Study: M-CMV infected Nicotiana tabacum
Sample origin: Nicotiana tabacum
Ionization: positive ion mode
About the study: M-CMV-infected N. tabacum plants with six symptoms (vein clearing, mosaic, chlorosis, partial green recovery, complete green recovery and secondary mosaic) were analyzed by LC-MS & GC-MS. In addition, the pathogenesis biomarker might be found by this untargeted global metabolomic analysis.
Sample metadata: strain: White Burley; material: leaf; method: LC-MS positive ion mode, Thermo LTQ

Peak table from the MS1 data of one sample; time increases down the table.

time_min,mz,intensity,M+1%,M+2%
3.61,807.2,1.1e4,-,-
3.62,444.3,2.6e4,-,-
3.62,303.5,2.5e4,-,-
3.62,340.3,1.9e4,-,-
3.62,578.0,1.7e4,-,-
3.62,436.6,1.6e4,-,-
3.62,353.3,1.4e4,-,-
3.62,659.7,1.1e4,-,-
3.62,134.1,4.9e4,-,-
3.62,886.2,2.6e4,72,-
3.62,140.1,1.9e4,-,-
3.62,902.9,1.2e4,-,-
3.62,696.5,1.0e4,-,-
3.63,357.3,5.6e4,-,-
3.63,335.1,2.6e4,-,-
3.63,908.6,1.9e4,-,-
3.64,722.4,4.4e4,44,-
3.64,380.2,3.5e4,-,-
3.64,841.4,2.3e4,68,-
3.64,557.5,1.2e4,-,-
3.64,328.4,1.1e4,-,-
3.64,343.3,2.0e4,-,-
3.64,459.5,1.0e4,-,-
3.66,536.1,1.7e4,-,-
3.66,300.2,1.4e4,-,-
3.66,420.4,1.4e4,-,-
3.66,516.0,1.3e4,-,-
3.67,306.4,6.2e4,24,-
3.67,299.2,2.4e4,-,-
3.67,327.3,2.4e4,-,-
3.67,750.3,1.6e4,31,-
3.67,325.4,1.5e4,-,-
3.68,208.1,1.9e4,-,-
3.68,478.4,1.6e4,44,-
3.68,354.2,1.4e4,-,-
3.68,356.4,1.2e4,-,-
3.68,423.4,1.0e4,-,-
3.69,406.2,4.3e4,33,-
3.69,840.4,2.9e4,-,-
3.69,143.1,1.9e4,-,-
3.69,861.6,1.7e4,-,-
3.69,535.2,1.3e4,-,-
3.69,542.4,1.1e4,-,-
3.69,388.2,5.4e4,37,-
3.69,378.3,2.4e4,-,-
3.69,377.4,1.8e4,-,-
3.69,272.0,1.6e4,-,-
3.69,879.4,1.3e4,-,-
3.69,462.3,1.2e4,-,-
3.69,384.3,1.0e4,-,-
3.70,434.3,4.0e4,29,-
3.70,822.5,3.5e4,-,-
3.70,413.4,2.9e4,-,-
3.70,379.3,2.8e4,-,-
3.70,439.5,2.6e4,-,-
3.70,472.3,1.9e4,-,-
3.70,477.5,1.4e4,-,-
3.70,440.5,1.3e4,-,-
3.70,467.5,1.0e4,-,-
3.71,162.1,2.8e4,-,-
3.71,145.1,2.3e4,-,-
3.71,708.5,1.7e4,49,-
3.71,386.2,1.5e4,-,-
3.72,853.2,2.4e4,-,-
3.72,232.0,1.2e4,-,-
3.72,658.4,1.0e4,-,-
3.73,871.1,3.8e4,41,20
3.73,659.2,3.2e4,49,-
3.73,711.5,1.5e4,-,-
3.73,510.3,1.4e4,-,-
3.73,855.2,1.4e4,-,-
3.73,390.1,4.2e4,-,-
3.73,468.1,3.1e4,-,-
3.73,543.6,3.0e4,43,-
3.73,395.4,2.9e4,30,-
3.73,861.4,1.5e4,-,-
3.73,340.3,1.2e4,-,-
3.73,273.2,1.2e4,-,-
3.73,556.4,1.1e4,-,-
3.73,350.4,1.1e4,-,-
3.74,383.4,3.3e4,-,-
3.74,387.6,3.1e4,-,-
3.74,378.1,1.8e4,-,-
3.74,771.4,1.7e4,-,-
3.75,191.2,2.0e4,-,-
3.75,470.3,1.3e4,-,-
3.75,670.6,1.3e4,-,-
3.75,756.4,1.2e4,-,-
3.75,545.6,1.0e4,-,-
3.75,758.2,4.8e4,-,-
3.75,521.4,3.4e4,-,-
3.75,517.2,2.9e4,51,-
3.75,455.4,2.8e4,-,-
3.75,386.7,2.8e4,-,-
3.75,892.0,2.5e4,-,-
3.75,456.4,1.5e4,-,-
3.75,740.7,1.5e4,-,-
3.75,473.4,1.3e4,-,-
3.75,461.4,1.2e4,-,-
3.75,534.1,1.2e4,-,-
3.75,546.3,1.1e4,-,-
3.75,474.8,1.0e4,-,-
3.76,411.3,1.7e4,-,-
3.76,471.5,1.1e4,-,-
3.76,276.2,1.0e4,-,-
3.77,401.4,2.7e4,-,-
3.77,176.1,1.5e4,-,-
3.77,554.3,1.1e4,-,-
3.77,516.5,1.1e4,-,-
3.78,838.6,5.7e4,-,-
3.78,861.6,5.1e4,42,13
3.78,821.3,4.7e4,-,-
3.78,270.2,2.4e4,-,-
3.78,285.2,2.2e4,-,-
3.78,493.4,2.1e4,45,-
3.78,331.3,1.6e4,-,-
3.79,492.4,2.5e4,-,-
3.79,491.4,1.5e4,-,-
3.79,345.3,1.4e4,-,-
3.79,855.0,1.3e4,-,-
3.80,236.2,3.8e4,-,-
3.80,264.1,1.3e4,-,-
3.81,437.3,2.1e4,-,-
3.81,153.1,2.0e4,-,-
3.81,286.3,1.9e4,-,-
3.81,224.2,1.6e4,-,-
3.81,296.0,1.4e4,-,-
3.81,824.5,1.4e4,-,-
3.81,432.3,1.1e4,-,-
3.81,225.2,2.4e4,-,-
3.81,281.2,1.8e4,-,-
3.81,620.2,1.6e4,-,-
3.81,315.3,1.2e4,-,-
3.81,438.3,1.1e4,-,-
3.81,431.6,1.1e4,-,-
3.82,423.5,2.6e4,19,-
3.82,619.1,2.1e4,-,-
3.82,856.8,1.9e4,-,-
3.82,489.3,1.4e4,-,-
3.83,167.0,4.3e4,-,-
3.83,172.1,4.3e4,-,-
3.83,299.1,4.1e4,-,-
3.83,856.1,3.2e4,44,-
3.83,926.4,2.7e4,72,-
3.83,300.1,1.8e4,-,-
3.83,540.4,1.8e4,-,-
3.83,691.3,1.2e4,-,-
3.83,283.3,1.2e4,-,-
3.83,504.1,1.1e4,-,-
3.84,777.3,2.1e4,49,-
3.84,148.1,1.3e4,-,-
3.84,855.5,1.3e4,-,-
3.84,149.1,4.2e4,-,-
3.85,413.4,2.1e4,-,-
3.85,411.3,1.8e4,-,-
3.85,258.2,1.8e4,-,-
3.85,687.1,1.5e4,-,-
3.86,539.4,4.4e4,-,-
3.86,378.1,3.7e4,-,-
3.86,517.2,3.5e4,43,-
3.86,377.1,3.3e4,-,-
3.86,361.4,2.2e4,-,-
3.86,345.3,2.0e4,-,-
3.86,379.1,1.9e4,-,-
3.86,383.4,1.8e4,-,-
3.86,188.1,1.6e4,-,-
3.86,382.4,1.5e4,-,-
3.86,346.2,1.5e4,-,-
3.86,241.1,1.4e4,-,-
3.86,381.3,1.4e4,-,-
3.87,254.1,5.6e4,22,-
3.87,360.5,2.3e4,-,-
3.87,376.2,2.1e4,-,-
3.87,406.2,1.6e4,-,-
3.87,259.2,1.3e4,-,-
3.87,341.3,1.2e4,-,-
3.87,482.5,1.2e4,50,-
3.87,239.3,2.6e4,-,-
3.87,787.2,1.2e4,49,-
3.87,504.4,1.1e4,-,-
3.88,763.0,4.0e4,60,19
3.88,445.4,3.0e4,-,-
3.88,520.3,2.5e4,-,-
3.88,370.4,1.8e4,-,-
3.88,446.2,1.7e4,-,-
3.88,335.3,1.6e4,-,-
3.88,861.4,1.5e4,-,-
3.88,525.5,1.2e4,-,-
3.88,398.4,1.1e4,-,-
3.88,809.5,1.0e4,-,-
3.89,843.5,4.2e4,49,-
3.89,820.6,3.4e4,-,-
3.89,838.1,2.4e4,-,-
3.89,666.3,1.7e4,-,-
3.89,397.4,1.6e4,-,-
3.89,313.3,1.4e4,-,-
3.89,358.4,1.0e4,-,-
3.90,845.6,2.8e4,51,-
3.90,970.6,2.5e4,64,-
3.90,501.4,2.3e4,30,-
